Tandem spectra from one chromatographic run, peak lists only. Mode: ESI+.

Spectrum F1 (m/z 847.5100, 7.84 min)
[87.0505, 3%] [89.0622, 16%] [103.0588, 4%] [105.0735, 100%] [106.0767, 6%] [121.0689, 11%] [131.0901, 5%] [133.0898, 16%] [147.0840, 5%] [225.1307, 16%] [251.1483, 25%] [252.1561, 5%] [269.1621, 4%] [329.1982, 5%]

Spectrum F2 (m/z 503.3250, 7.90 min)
[121.1045, 4%] [124.0883, 5%] [161.0658, 2%] [210.1336, 4%] [212.0098, 3%] [298.2011, 2%] [318.2467, 3%] [441.3271, 11%] [443.2431, 4%] [459.3332, 100%] [460.3401, 44%] [461.3380, 3%] [465.0141, 4%] [503.3189, 11%]

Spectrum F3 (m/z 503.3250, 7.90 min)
[72.0846, 3%] [86.0959, 3%] [107.0865, 4%] [165.1337, 4%] [184.1315, 5%] [201.1331, 4%] [289.8129, 5%] [292.3642, 5%] [355.0587, 5%] [441.3106, 4%] [459.3309, 100%] [460.3336, 54%] [461.3304, 8%] [503.3296, 21%]

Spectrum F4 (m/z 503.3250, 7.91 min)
[82.0768, 3%] [95.0877, 3%] [122.0680, 4%] [127.9578, 3%] [174.0709, 4%] [205.2026, 6%] [249.1668, 2%] [259.1149, 4%] [441.3131, 4%] [459.3137, 33%] [459.3373, 100%] [460.3361, 32%] [490.7664, 3%] [503.3194, 12%]

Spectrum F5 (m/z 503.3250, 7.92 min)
[69.0726, 3%] [81.0357, 4%] [98.0990, 3%] [170.1063, 3%] [183.1212, 2%] [238.2847, 4%] [272.1280, 3%] [291.2317, 5%] [441.3152, 4%] [459.3301, 100%] [460.3246, 22%] [460.3489, 10%] [461.3408, 4%] [503.3197, 18%]

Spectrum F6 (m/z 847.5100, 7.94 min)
[87.0480, 3%] [89.0624, 14%] [103.0569, 4%] [105.0735, 100%] [106.0761, 5%] [121.0699, 12%] [131.0873, 7%] [133.0896, 12%] [147.0875, 5%] [225.1329, 18%] [251.1467, 31%] [253.1616, 5%] [329.1940, 8%] [373.2309, 5%]

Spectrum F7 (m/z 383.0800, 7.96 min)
[88.0255, 43%] [95.0892, 5%] [116.0557, 100%] [117.0627, 7%] [127.0916, 4%] [128.0619, 4%] [143.0822, 9%] [145.1003, 5%] [148.0297, 18%] [164.8736, 6%] [172.1148, 8%] [173.1210, 7%] [204.0903, 7%] [206.0863, 7%]

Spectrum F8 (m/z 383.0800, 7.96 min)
[59.9939, 19%] [84.0861, 8%] [88.0238, 100%] [98.1008, 16%] [103.0610, 12%] [116.0561, 93%] [117.0558, 15%] [118.0594, 11%] [172.1193, 11%] [174.1156, 12%] [177.9777, 8%] [204.0925, 21%] [205.0835, 19%] [210.9605, 11%]

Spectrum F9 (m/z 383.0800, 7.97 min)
[88.0259, 29%] [90.0150, 7%] [95.0555, 8%] [98.0985, 6%] [105.0698, 5%] [116.0581, 100%] [130.0745, 8%] [135.0001, 7%] [139.9854, 8%] [148.9500, 10%] [172.1184, 39%] [211.0814, 8%] [212.7487, 7%] [266.0071, 8%]

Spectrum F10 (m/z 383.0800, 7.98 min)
[81.0761, 7%] [82.0731, 8%] [88.0251, 31%] [107.0889, 7%] [116.0554, 100%] [117.0537, 12%] [140.1465, 17%] [147.0860, 6%] [172.1123, 7%] [172.1243, 19%] [204.0963, 6%] [210.9583, 12%] [212.9574, 10%] [346.0421, 8%]

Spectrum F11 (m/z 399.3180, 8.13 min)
[80.0579, 2%] [85.0335, 2%] [95.0952, 5%] [97.1070, 3%] [105.0785, 3%] [109.0098, 3%] [110.1054, 3%] [119.0840, 2%] [131.0917, 7%] [140.1407, 2%] [184.0776, 3%] [227.9756, 2%] [249.1494, 4%] [399.3167, 100%]

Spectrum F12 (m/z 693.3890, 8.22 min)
[111.0463, 3%] [112.0529, 5%] [113.0587, 1%] [127.0407, 3%] [142.0625, 7%] [155.0730, 6%] [156.0780, 2%] [171.0672, 10%] [199.0988, 3%] [215.0959, 1%] [243.1255, 5%] [259.1231, 4%] [589.3218, 2%] [693.3878, 100%]

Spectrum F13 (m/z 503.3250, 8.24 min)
[145.1048, 3%] [179.0700, 3%] [227.1779, 3%] [309.1899, 5%] [376.0708, 3%] [389.2502, 39%] [390.2591, 10%] [404.2390, 3%] [441.3155, 48%] [442.3253, 9%] [459.3222, 24%] [460.0284, 6%] [485.3086, 13%] [503.3217, 100%]

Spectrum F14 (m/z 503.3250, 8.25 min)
[200.1004, 4%] [204.1133, 3%] [309.1941, 5%] [389.2538, 39%] [390.2563, 19%] [441.3217, 27%] [442.3197, 5%] [443.3298, 3%] [458.8196, 6%] [459.3356, 21%] [460.3341, 8%] [462.3460, 3%] [485.3109, 20%] [503.3245, 100%]

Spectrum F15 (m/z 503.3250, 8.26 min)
[173.0957, 1%] [309.1878, 5%] [310.1882, 1%] [361.2570, 1%] [389.2513, 44%] [390.2520, 9%] [441.3188, 36%] [442.3263, 7%] [443.3362, 1%] [459.3318, 17%] [460.3358, 8%] [485.3054, 18%] [486.3178, 6%] [503.3209, 100%]

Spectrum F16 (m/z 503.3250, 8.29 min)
[252.9621, 2%] [309.1889, 4%] [378.2635, 3%] [389.2536, 56%] [390.2553, 13%] [390.2736, 2%] [441.3181, 20%] [442.3264, 8%] [443.3194, 2%] [459.3326, 18%] [460.3306, 4%] [485.3133, 17%] [486.3184, 6%] [503.3229, 100%]

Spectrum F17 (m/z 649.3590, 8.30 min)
[111.0467, 8%] [127.0391, 11%] [142.0598, 3%] [156.0796, 10%] [186.0898, 2%] [199.1012, 6%] [215.0938, 5%] [337.1654, 2%] [413.1866, 2%] [428.2178, 4%] [453.2343, 2%] [529.2625, 3%] [545.3023, 2%] [649.3624, 100%]

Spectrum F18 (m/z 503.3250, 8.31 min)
[309.1848, 4%] [389.2510, 48%] [390.2534, 11%] [390.2717, 3%] [400.0848, 4%] [441.3174, 26%] [442.3029, 4%] [442.3333, 5%] [443.3269, 4%] [459.3301, 18%] [460.3376, 5%] [485.3090, 19%] [486.3116, 3%] [503.3209, 100%]

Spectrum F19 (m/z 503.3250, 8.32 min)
[136.0589, 4%] [226.1254, 4%] [309.1872, 7%] [388.0839, 4%] [389.2492, 53%] [390.2621, 20%] [441.3177, 34%] [442.3250, 16%] [443.3232, 4%] [459.3275, 32%] [460.3495, 5%] [485.3083, 11%] [486.3121, 10%] [503.3256, 100%]

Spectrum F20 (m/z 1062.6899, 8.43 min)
[391.2762, 2%] [463.2621, 2%] [481.2734, 2%] [594.3624, 6%] [595.3616, 2%] [707.4456, 16%] [708.4465, 5%] [746.5179, 4%] [818.5029, 16%] [819.5052, 6%] [836.5034, 4%] [949.6006, 14%] [950.6091, 4%] [1062.6880, 100%]

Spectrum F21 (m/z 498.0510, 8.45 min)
[296.9236, 7%] [320.9284, 5%] [328.9004, 24%] [329.9008, 5%] [330.8977, 6%] [368.9214, 13%] [370.9152, 10%] [454.0223, 100%] [455.0224, 15%] [456.0180, 60%] [480.0370, 71%] [481.0390, 14%] [482.0363, 36%] [498.0454, 6%]

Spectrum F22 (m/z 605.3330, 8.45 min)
[112.0542, 9%] [142.0637, 8%] [171.0730, 5%] [337.1656, 7%] [362.0539, 4%] [367.1737, 4%] [409.2044, 5%] [413.1964, 12%] [414.2024, 4%] [428.2159, 10%] [485.2337, 12%] [500.2640, 7%] [501.2743, 8%] [605.3358, 100%]

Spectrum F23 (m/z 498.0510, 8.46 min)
[320.9275, 6%] [326.9097, 5%] [328.9016, 20%] [330.8964, 7%] [368.9215, 14%] [370.9193, 5%] [376.0685, 4%] [414.0142, 4%] [454.0236, 100%] [455.0281, 17%] [456.0205, 53%] [480.0396, 59%] [481.0407, 8%] [482.0374, 41%]

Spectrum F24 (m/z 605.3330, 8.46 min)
[83.0104, 6%] [98.0383, 5%] [112.0535, 6%] [155.0741, 5%] [171.0686, 8%] [199.1021, 6%] [395.1996, 5%] [409.2059, 9%] [413.1939, 8%] [428.2265, 7%] [485.2390, 7%] [500.2644, 5%] [501.2704, 11%] [605.3380, 100%]

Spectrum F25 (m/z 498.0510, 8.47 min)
[190.0493, 7%] [245.9134, 7%] [328.8995, 26%] [330.8963, 14%] [368.9191, 27%] [397.9693, 8%] [454.0234, 100%] [455.0244, 15%] [456.0220, 56%] [457.0266, 10%] [480.0382, 52%] [481.0436, 20%] [482.0401, 29%] [483.0344, 12%]

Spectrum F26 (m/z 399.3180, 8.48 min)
[84.0902, 3%] [97.1072, 4%] [145.0726, 2%] [147.0999, 3%] [169.1037, 2%] [185.1212, 2%] [198.0583, 2%] [213.1002, 3%] [226.0902, 2%] [236.0428, 2%] [272.1111, 2%] [306.7619, 2%] [319.2691, 4%] [399.3168, 100%]

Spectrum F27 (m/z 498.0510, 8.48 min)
[245.9155, 13%] [293.0788, 13%] [328.9032, 39%] [354.0135, 13%] [368.9171, 46%] [370.9202, 15%] [397.9517, 30%] [454.0247, 100%] [455.0205, 32%] [456.0200, 78%] [457.0363, 16%] [480.0404, 91%] [481.0473, 14%] [482.0383, 39%]

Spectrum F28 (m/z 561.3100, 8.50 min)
[337.1651, 11%] [376.0679, 100%] [377.0723, 18%] [378.0660, 19%] [392.1008, 17%] [393.1053, 11%] [394.0980, 14%] [413.1950, 35%] [418.0796, 12%] [428.2170, 25%] [429.2284, 9%] [441.2216, 10%] [472.0965, 11%] [561.3081, 59%]

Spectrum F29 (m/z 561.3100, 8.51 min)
[305.9904, 14%] [337.1650, 10%] [367.1699, 12%] [368.1748, 9%] [376.0681, 100%] [377.0725, 25%] [378.0644, 25%] [392.0995, 19%] [393.1022, 13%] [413.1889, 23%] [418.0790, 22%] [428.2160, 22%] [429.2367, 9%] [561.3099, 74%]

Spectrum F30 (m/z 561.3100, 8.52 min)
[337.1638, 21%] [367.1724, 12%] [376.0669, 100%] [377.0655, 29%] [378.0636, 17%] [394.0719, 10%] [398.2160, 9%] [413.1984, 39%] [418.0576, 8%] [428.2168, 33%] [441.2146, 12%] [457.2403, 9%] [472.0851, 14%] [561.3135, 97%]

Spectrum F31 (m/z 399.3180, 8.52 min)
[95.0895, 4%] [108.0958, 4%] [109.1053, 9%] [120.0839, 6%] [169.9918, 4%] [184.0813, 4%] [198.9169, 3%] [211.1554, 3%] [211.1658, 6%] [252.2189, 4%] [271.1536, 4%] [298.1650, 10%] [325.1340, 3%] [399.3144, 100%]

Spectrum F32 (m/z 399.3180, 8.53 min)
[88.0800, 12%] [117.0750, 6%] [119.0877, 12%] [123.1203, 7%] [125.0002, 12%] [179.0606, 6%] [184.0832, 16%] [190.0172, 8%] [197.0960, 6%] [204.0481, 7%] [226.0296, 8%] [318.8618, 6%] [326.2080, 13%] [399.3159, 100%]

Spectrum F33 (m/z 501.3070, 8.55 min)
[91.0538, 6%] [151.0244, 8%] [154.1330, 6%] [155.0987, 11%] [162.0781, 7%] [223.9063, 9%] [272.1328, 10%] [307.1632, 6%] [377.2564, 8%] [387.2371, 100%] [388.2405, 20%] [443.1201, 8%] [457.3200, 25%] [470.0746, 13%]

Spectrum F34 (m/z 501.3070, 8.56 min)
[150.0842, 4%] [151.0504, 6%] [168.1129, 5%] [215.9361, 5%] [308.1947, 5%] [387.2359, 100%] [388.2355, 35%] [407.1420, 11%] [439.3015, 8%] [440.3013, 5%] [441.1976, 6%] [483.0240, 6%] [484.3114, 8%] [501.3015, 7%]

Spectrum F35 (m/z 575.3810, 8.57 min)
[91.0576, 5%] [95.0901, 6%] [113.0574, 11%] [255.1720, 7%] [255.1862, 6%] [356.2286, 9%] [363.2399, 6%] [442.3074, 12%] [480.0039, 5%] [487.3336, 10%] [492.0156, 11%] [531.3910, 35%] [560.0748, 6%] [575.3824, 100%]

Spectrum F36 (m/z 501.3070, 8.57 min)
[95.0842, 16%] [133.0684, 15%] [211.2345, 11%] [236.1622, 9%] [264.1552, 13%] [306.1577, 9%] [337.2172, 10%] [350.9905, 9%] [352.2588, 11%] [387.2351, 100%] [388.2387, 9%] [440.3061, 14%] [456.0216, 8%] [482.0224, 9%]

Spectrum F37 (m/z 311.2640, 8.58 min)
[77.0401, 14%] [91.0526, 10%] [105.0677, 7%] [106.0755, 11%] [107.0534, 22%] [118.0797, 43%] [131.0511, 10%] [133.1089, 10%] [135.0479, 100%] [146.0779, 23%] [147.0517, 11%] [161.0999, 66%] [162.1052, 31%] [209.8762, 15%]

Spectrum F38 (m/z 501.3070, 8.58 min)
[126.0977, 11%] [160.0753, 11%] [249.1154, 11%] [297.0163, 9%] [307.1641, 13%] [313.0291, 8%] [324.9331, 9%] [384.1165, 13%] [387.2363, 100%] [388.2390, 32%] [420.2394, 9%] [483.2943, 18%] [484.0205, 21%] [501.3085, 40%]

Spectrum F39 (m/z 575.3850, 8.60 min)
[91.0605, 8%] [107.0580, 18%] [113.0599, 8%] [116.0527, 9%] [144.9837, 8%] [255.1756, 24%] [443.3207, 14%] [461.3131, 8%] [485.3170, 8%] [487.3371, 24%] [488.3402, 11%] [508.0289, 7%] [531.3965, 50%] [575.3831, 100%]

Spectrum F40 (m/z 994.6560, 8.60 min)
[86.1004, 32%] [199.1872, 36%] [201.1286, 26%] [227.1821, 53%] [229.1242, 16%] [310.2072, 70%] [311.2074, 24%] [328.2066, 87%] [342.2119, 17%] [413.2932, 16%] [423.2848, 38%] [441.2930, 100%] [554.3790, 24%] [685.4554, 19%]

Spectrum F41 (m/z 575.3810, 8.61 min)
[255.1790, 22%] [319.2386, 4%] [337.1572, 7%] [421.2438, 6%] [444.3278, 5%] [480.0017, 7%] [485.3177, 7%] [487.3272, 18%] [494.0406, 6%] [503.3115, 6%] [531.3904, 28%] [531.4346, 9%] [532.3846, 9%] [575.3870, 100%]

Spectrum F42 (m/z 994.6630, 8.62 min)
[86.0997, 28%] [199.1845, 47%] [201.1283, 20%] [227.1813, 51%] [310.2089, 54%] [311.2059, 19%] [328.1875, 22%] [328.2138, 68%] [342.2089, 34%] [395.2769, 25%] [423.2942, 39%] [441.2929, 100%] [442.2908, 15%] [554.3903, 24%]

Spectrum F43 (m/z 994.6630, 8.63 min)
[86.0991, 42%] [199.1853, 58%] [201.1277, 24%] [227.1805, 56%] [229.1257, 27%] [245.1883, 21%] [310.2098, 59%] [311.2061, 20%] [328.2064, 100%] [342.2057, 24%] [395.2855, 39%] [423.2872, 46%] [441.2948, 92%] [685.4645, 33%]

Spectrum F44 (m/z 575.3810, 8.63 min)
[113.0623, 16%] [139.1152, 9%] [208.1394, 9%] [255.1745, 34%] [291.9625, 9%] [443.2874, 11%] [443.3424, 11%] [446.1096, 9%] [487.3230, 16%] [506.2283, 8%] [531.3971, 38%] [532.3980, 21%] [558.3339, 10%] [575.3831, 100%]

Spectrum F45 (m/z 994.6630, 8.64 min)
[86.0987, 28%] [199.1847, 63%] [201.1280, 35%] [227.1814, 85%] [229.1327, 17%] [245.1941, 15%] [283.2037, 18%] [310.2046, 51%] [328.2100, 100%] [342.2078, 37%] [395.2704, 25%] [423.2922, 42%] [441.2940, 92%] [554.3789, 39%]

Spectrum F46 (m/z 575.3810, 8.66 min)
[95.0883, 13%] [113.0599, 12%] [147.0490, 9%] [255.1764, 40%] [361.2148, 25%] [410.2711, 13%] [442.3244, 9%] [446.1261, 12%] [481.0102, 12%] [485.3213, 12%] [504.3207, 14%] [531.3961, 44%] [532.3935, 14%] [575.3872, 100%]

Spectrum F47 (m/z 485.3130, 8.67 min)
[91.0578, 54%] [93.0736, 21%] [107.1097, 26%] [132.0533, 48%] [154.1280, 23%] [158.9512, 26%] [167.9623, 37%] [169.9734, 38%] [170.1139, 27%] [203.1477, 33%] [219.1821, 100%] [220.1813, 25%] [281.1077, 22%] [363.0597, 35%]

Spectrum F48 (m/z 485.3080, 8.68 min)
[102.0571, 13%] [103.0541, 6%] [132.0538, 43%] [133.1071, 8%] [154.1254, 8%] [203.1446, 19%] [216.1152, 6%] [219.1797, 100%] [227.9608, 12%] [227.9747, 8%] [305.9841, 8%] [344.3832, 7%] [392.0610, 8%] [485.3066, 8%]

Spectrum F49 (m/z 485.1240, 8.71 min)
[130.0442, 7%] [132.0513, 20%] [141.1065, 9%] [149.0529, 5%] [154.1156, 6%] [165.0462, 5%] [167.9543, 7%] [203.1539, 9%] [219.1829, 24%] [220.1847, 7%] [227.9626, 10%] [255.2215, 10%] [443.3286, 7%] [485.1243, 100%]

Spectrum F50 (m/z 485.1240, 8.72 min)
[123.1188, 5%] [132.0524, 5%] [154.1568, 7%] [155.1316, 4%] [167.9592, 7%] [185.1682, 5%] [203.1465, 10%] [219.1813, 13%] [223.1865, 6%] [265.0662, 5%] [285.1520, 4%] [334.9415, 5%] [459.1433, 4%] [485.1182, 100%]

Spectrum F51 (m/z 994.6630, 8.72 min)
[86.0998, 26%] [199.1862, 39%] [201.1279, 32%] [227.1812, 67%] [229.1238, 21%] [310.2087, 75%] [328.2136, 89%] [342.2110, 22%] [395.2787, 18%] [423.2903, 39%] [441.2933, 100%] [442.2910, 20%] [554.3863, 28%] [685.4619, 19%]

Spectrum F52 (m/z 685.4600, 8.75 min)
[86.0998, 82%] [140.1500, 10%] [172.1266, 10%] [199.1848, 100%] [201.1280, 38%] [215.1084, 20%] [227.1814, 91%] [228.1667, 13%] [228.1836, 21%] [267.2501, 10%] [296.2107, 12%] [328.1909, 52%] [375.2953, 11%] [494.0206, 14%]

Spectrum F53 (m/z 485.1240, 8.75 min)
[84.0487, 9%] [86.0985, 8%] [95.0870, 25%] [96.0464, 12%] [102.0569, 29%] [119.0867, 6%] [170.1249, 9%] [186.1681, 8%] [219.1823, 12%] [286.1890, 6%] [292.2033, 13%] [317.1439, 8%] [467.0813, 7%] [485.1234, 100%]

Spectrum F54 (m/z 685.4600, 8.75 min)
[86.1005, 71%] [138.0902, 14%] [185.1693, 23%] [199.1850, 100%] [200.1926, 22%] [201.1289, 79%] [227.1850, 90%] [229.1260, 44%] [245.1919, 20%] [342.2177, 20%] [379.0263, 15%] [448.1075, 38%] [494.0132, 23%] [644.5770, 18%]

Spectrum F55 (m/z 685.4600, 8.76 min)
[72.0850, 11%] [86.1004, 52%] [185.1675, 16%] [199.1869, 100%] [200.1906, 16%] [201.1232, 37%] [201.1410, 11%] [202.1347, 11%] [215.1123, 19%] [227.1814, 67%] [229.1253, 45%] [245.1940, 15%] [267.2514, 16%] [328.1914, 29%]

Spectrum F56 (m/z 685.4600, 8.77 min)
[86.0992, 68%] [185.1692, 17%] [199.1862, 100%] [200.1900, 18%] [201.1293, 74%] [215.1071, 12%] [227.1818, 62%] [228.1794, 21%] [229.1241, 42%] [267.2480, 13%] [328.1961, 29%] [494.0197, 11%] [516.0430, 15%] [666.4279, 13%]

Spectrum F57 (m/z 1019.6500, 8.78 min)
[392.2788, 6%] [595.3611, 8%] [701.4769, 9%] [702.4786, 9%] [708.4461, 14%] [709.4507, 13%] [773.4636, 13%] [774.4667, 16%] [791.4755, 6%] [792.4761, 8%] [904.5581, 8%] [905.5621, 28%] [1017.6476, 40%] [1019.6533, 100%]

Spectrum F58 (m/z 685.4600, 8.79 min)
[86.0983, 74%] [183.1184, 23%] [185.1708, 18%] [199.1842, 100%] [201.1269, 97%] [215.1109, 42%] [227.1823, 70%] [229.1279, 35%] [240.2359, 25%] [295.2457, 35%] [328.1974, 47%] [343.2047, 16%] [390.0960, 17%] [551.3703, 17%]

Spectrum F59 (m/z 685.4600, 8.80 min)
[86.1011, 84%] [136.0779, 16%] [138.0938, 16%] [185.1720, 29%] [187.1127, 19%] [199.1868, 100%] [200.1920, 24%] [201.1290, 96%] [215.1035, 17%] [227.1807, 87%] [229.1266, 24%] [239.1494, 18%] [328.1971, 33%] [342.2157, 20%]

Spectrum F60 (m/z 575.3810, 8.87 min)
[112.0490, 9%] [113.0623, 22%] [241.1836, 12%] [292.9798, 11%] [388.9870, 8%] [389.2498, 9%] [390.0850, 61%] [392.0917, 20%] [400.3034, 14%] [441.3319, 20%] [461.3120, 41%] [462.3315, 8%] [531.3816, 20%] [575.3816, 100%]

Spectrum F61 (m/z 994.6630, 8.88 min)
[86.0998, 40%] [199.1869, 48%] [201.1283, 52%] [227.1814, 71%] [229.1228, 28%] [282.2086, 18%] [310.2075, 61%] [328.2065, 100%] [342.2122, 24%] [395.2750, 28%] [423.2920, 45%] [441.2925, 84%] [554.3853, 21%] [685.4621, 22%]

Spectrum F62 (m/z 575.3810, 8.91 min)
[117.0699, 14%] [187.0781, 7%] [292.9937, 7%] [320.0058, 11%] [390.0873, 42%] [391.0771, 11%] [432.0914, 7%] [433.0926, 7%] [441.3271, 22%] [443.3572, 8%] [461.3087, 13%] [531.3883, 37%] [534.0141, 10%] [575.3873, 100%]

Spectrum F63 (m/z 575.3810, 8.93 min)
[293.9721, 7%] [348.0314, 10%] [390.0832, 100%] [391.0813, 23%] [392.0840, 11%] [441.3328, 15%] [443.3329, 18%] [461.3139, 11%] [513.3788, 10%] [531.3946, 28%] [532.3881, 13%] [532.4159, 10%] [533.3716, 8%] [575.3822, 61%]

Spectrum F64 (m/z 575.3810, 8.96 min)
[306.0009, 6%] [334.0266, 7%] [335.0194, 6%] [390.0824, 100%] [391.0883, 20%] [432.0938, 16%] [442.3361, 12%] [443.3379, 12%] [455.3265, 6%] [461.3091, 17%] [531.3861, 50%] [532.4023, 14%] [559.1584, 12%] [575.3831, 83%]

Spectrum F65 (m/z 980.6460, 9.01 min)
[86.0994, 27%] [199.1859, 31%] [201.1288, 26%] [227.1813, 56%] [229.1232, 21%] [231.1744, 15%] [310.2073, 57%] [328.1887, 22%] [328.2108, 100%] [395.2777, 17%] [423.2902, 35%] [441.2916, 93%] [442.2975, 16%] [671.4477, 17%]

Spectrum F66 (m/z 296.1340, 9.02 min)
[105.0365, 19%] [115.0587, 26%] [141.0753, 32%] [152.0648, 23%] [196.0521, 20%] [197.0644, 31%] [223.0778, 20%] [224.0712, 17%] [225.0609, 42%] [226.0573, 32%] [252.0713, 100%] [266.0849, 32%] [267.0947, 25%] [296.1334, 32%]

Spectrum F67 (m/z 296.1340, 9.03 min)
[105.0362, 10%] [115.0582, 18%] [141.0756, 25%] [169.0692, 10%] [197.0653, 43%] [210.0939, 12%] [224.0738, 30%] [225.0607, 34%] [226.0585, 38%] [252.0725, 100%] [253.0749, 13%] [266.0874, 20%] [267.0956, 20%] [296.1358, 27%]

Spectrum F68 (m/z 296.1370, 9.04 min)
[115.0577, 19%] [141.0736, 23%] [152.0656, 13%] [197.0644, 28%] [198.0613, 15%] [206.0668, 12%] [224.0756, 26%] [225.0602, 54%] [226.0605, 25%] [252.0722, 100%] [253.0729, 14%] [266.0862, 17%] [267.0947, 31%] [296.1334, 28%]

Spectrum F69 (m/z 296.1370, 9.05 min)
[105.0380, 13%] [115.0579, 17%] [141.0742, 32%] [152.0659, 17%] [153.0739, 15%] [197.0654, 24%] [224.0744, 17%] [225.0608, 42%] [226.0574, 27%] [252.0708, 100%] [253.0784, 18%] [266.0883, 21%] [267.0950, 25%] [296.1358, 26%]

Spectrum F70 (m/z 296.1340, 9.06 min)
[105.0375, 18%] [115.0599, 12%] [141.0748, 27%] [152.0663, 13%] [197.0645, 29%] [224.0772, 15%] [225.0593, 52%] [226.0573, 24%] [239.0667, 12%] [252.0725, 100%] [253.0742, 15%] [266.0824, 15%] [267.0937, 38%] [296.1362, 30%]

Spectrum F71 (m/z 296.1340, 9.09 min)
[115.0596, 19%] [141.0735, 29%] [152.0678, 18%] [165.0727, 18%] [195.0940, 17%] [196.0456, 29%] [196.0789, 20%] [197.0659, 31%] [225.0603, 65%] [239.0561, 15%] [252.0718, 100%] [266.0877, 27%] [267.0954, 27%] [296.1339, 23%]

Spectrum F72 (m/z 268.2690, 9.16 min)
[69.0751, 2%] [84.0861, 4%] [86.0994, 99%] [87.1028, 5%] [112.0798, 4%] [126.0904, 2%] [127.9661, 1%] [131.0941, 1%] [140.1132, 3%] [142.1260, 4%] [145.0970, 2%] [156.1431, 3%] [170.1611, 2%] [268.2694, 100%]

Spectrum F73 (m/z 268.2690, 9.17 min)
[67.0574, 2%] [69.0704, 1%] [78.0478, 1%] [84.0785, 2%] [86.1002, 99%] [93.0731, 3%] [95.0914, 2%] [112.0770, 2%] [140.1186, 2%] [142.1252, 2%] [154.1275, 2%] [156.1369, 2%] [170.1573, 3%] [268.2705, 100%]

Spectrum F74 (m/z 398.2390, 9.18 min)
[93.0371, 3%] [121.0317, 10%] [149.0281, 100%] [150.0319, 6%] [224.0771, 2%] [225.0686, 2%] [239.0996, 2%] [240.1078, 11%] [241.1102, 2%] [252.0699, 5%] [266.0877, 8%] [267.0934, 2%] [268.1042, 4%] [296.1337, 3%]

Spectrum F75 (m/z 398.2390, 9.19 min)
[93.0383, 2%] [121.0323, 11%] [149.0277, 100%] [150.0298, 6%] [224.0792, 2%] [225.0602, 1%] [240.1096, 11%] [250.0944, 2%] [252.0748, 3%] [266.0879, 6%] [267.0909, 2%] [268.1027, 2%] [296.1354, 3%]

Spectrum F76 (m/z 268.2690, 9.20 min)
[69.0728, 4%] [84.0817, 5%] [86.1000, 100%] [87.1050, 8%] [95.0879, 5%] [109.1024, 4%] [112.0814, 4%] [129.0734, 3%] [141.0768, 3%] [142.1255, 6%] [156.1380, 3%] [170.1513, 4%] [184.1738, 3%] [268.2713, 84%]

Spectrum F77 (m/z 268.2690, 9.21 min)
[67.0538, 4%] [69.0704, 7%] [72.0466, 5%] [86.1001, 71%] [91.0626, 12%] [105.0729, 4%] [138.1307, 3%] [142.0826, 3%] [145.1117, 3%] [156.1465, 7%] [168.9866, 3%] [186.0965, 2%] [223.1047, 4%] [268.2699, 100%]

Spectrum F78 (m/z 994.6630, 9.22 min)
[86.0994, 32%] [185.1699, 48%] [201.1270, 50%] [213.1648, 71%] [229.1254, 34%] [245.1933, 19%] [324.2236, 82%] [328.1934, 100%] [342.2293, 86%] [423.2933, 36%] [427.2605, 33%] [441.2951, 56%] [554.3860, 36%] [671.4415, 27%]

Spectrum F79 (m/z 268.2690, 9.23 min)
[79.0583, 4%] [85.1008, 4%] [86.0997, 90%] [87.0996, 4%] [95.0918, 4%] [106.0555, 7%] [108.0806, 4%] [114.0338, 7%] [119.0763, 6%] [142.1220, 13%] [165.0752, 4%] [191.0003, 7%] [193.0963, 4%] [268.2720, 100%]

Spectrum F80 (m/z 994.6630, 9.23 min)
[86.0998, 46%] [185.1680, 34%] [201.1277, 54%] [213.1643, 84%] [245.1905, 22%] [324.2203, 96%] [328.1931, 100%] [342.2313, 96%] [423.2920, 34%] [427.2609, 52%] [441.2961, 46%] [455.3232, 23%] [554.3837, 28%] [671.4438, 31%]

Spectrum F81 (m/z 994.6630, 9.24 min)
[86.1007, 47%] [185.1706, 54%] [199.1816, 23%] [201.1287, 36%] [213.1640, 97%] [229.1258, 39%] [324.2240, 67%] [328.1935, 100%] [342.2317, 85%] [423.3014, 25%] [427.2662, 47%] [441.2992, 51%] [554.3859, 24%] [671.4453, 40%]

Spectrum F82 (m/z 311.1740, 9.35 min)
[77.0419, 7%] [91.0577, 7%] [92.0292, 3%] [105.0732, 13%] [107.0526, 9%] [117.0731, 3%] [118.0814, 15%] [133.1051, 5%] [135.0483, 73%] [136.0513, 5%] [146.0768, 21%] [147.0810, 2%] [161.1006, 100%] [162.1039, 11%]

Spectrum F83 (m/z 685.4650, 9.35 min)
[86.0993, 54%] [185.1692, 13%] [199.1852, 100%] [200.1905, 14%] [201.1289, 56%] [213.1649, 8%] [227.1801, 70%] [228.1788, 13%] [229.1254, 13%] [295.2467, 10%] [296.2101, 9%] [328.1954, 18%] [395.2710, 10%] [396.2580, 14%]

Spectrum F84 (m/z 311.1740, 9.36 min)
[77.0414, 6%] [91.0573, 6%] [92.0294, 3%] [105.0734, 9%] [107.0531, 7%] [117.0730, 3%] [118.0817, 11%] [119.0861, 2%] [133.1056, 3%] [135.0481, 72%] [136.0533, 4%] [146.0761, 18%] [161.1008, 100%] [162.1043, 9%]

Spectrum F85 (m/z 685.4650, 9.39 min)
[86.1001, 85%] [154.1633, 10%] [183.1178, 10%] [185.1701, 15%] [199.1870, 100%] [200.1915, 8%] [201.1281, 67%] [215.1068, 11%] [227.1826, 63%] [228.1821, 8%] [229.1239, 18%] [296.1997, 11%] [328.1959, 23%] [395.2641, 10%]

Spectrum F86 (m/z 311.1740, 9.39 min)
[77.0418, 7%] [91.0582, 6%] [105.0730, 10%] [106.0762, 2%] [107.0524, 7%] [117.0731, 2%] [118.0813, 12%] [133.1080, 6%] [135.0479, 61%] [136.0514, 4%] [146.0766, 13%] [147.0467, 2%] [161.1006, 100%] [162.1046, 9%]

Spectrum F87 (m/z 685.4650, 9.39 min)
[86.0993, 73%] [87.0986, 10%] [183.1143, 11%] [199.1858, 100%] [200.1898, 18%] [201.1288, 67%] [213.1642, 9%] [227.1810, 78%] [228.1874, 10%] [229.1241, 16%] [295.2435, 9%] [328.1982, 19%] [441.2666, 9%] [447.1853, 13%]

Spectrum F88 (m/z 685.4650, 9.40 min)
[86.1002, 68%] [154.1592, 15%] [185.1712, 17%] [199.1875, 100%] [200.1918, 11%] [201.1298, 34%] [202.1309, 9%] [215.1067, 11%] [227.1828, 51%] [229.1233, 17%] [296.2005, 9%] [328.1961, 14%] [342.2111, 9%] [447.2637, 9%]

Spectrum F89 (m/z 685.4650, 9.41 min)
[86.1004, 67%] [183.1196, 8%] [185.1705, 9%] [199.1856, 100%] [200.1867, 14%] [201.1289, 48%] [202.1323, 10%] [215.1081, 19%] [227.1822, 61%] [229.1251, 10%] [267.2451, 8%] [328.1950, 18%] [342.2116, 17%] [441.2783, 10%]

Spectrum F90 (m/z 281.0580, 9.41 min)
[69.0724, 53%] [79.0571, 54%] [81.0722, 68%] [83.0897, 100%] [86.0629, 34%] [91.0578, 43%] [93.0735, 75%] [95.0877, 55%] [97.0689, 35%] [97.1039, 79%] [107.0891, 49%] [109.1055, 33%] [111.0836, 30%] [121.1048, 29%]

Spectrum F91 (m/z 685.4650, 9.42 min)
[86.1002, 56%] [183.1198, 10%] [185.1683, 11%] [199.1866, 100%] [200.1894, 9%] [201.1279, 61%] [215.1105, 11%] [227.1822, 53%] [229.1255, 8%] [245.1960, 8%] [267.2505, 10%] [328.1964, 29%] [342.2063, 9%] [395.2671, 7%]

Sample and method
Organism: Bacillus velezensis and Gaeumannomyces graminis
Mass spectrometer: Xevo G2 Q-Tof
Study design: Bacillus velezensis was grown alone and in co-culture with the pathogens Burkholderia glumae, Gaeumannomyces graminis and Rhizoctonia solani on LB or PDA. Extracts from monocultures, co-culture zones and interaction zones were compared with medium blanks to study metabolites produced during antagonism.
Preparation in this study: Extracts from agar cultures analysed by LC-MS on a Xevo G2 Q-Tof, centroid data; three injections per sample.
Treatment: co-culture with G. graminis
Setting: interaction zone
Project: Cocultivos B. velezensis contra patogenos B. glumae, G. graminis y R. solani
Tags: coculture
Accession: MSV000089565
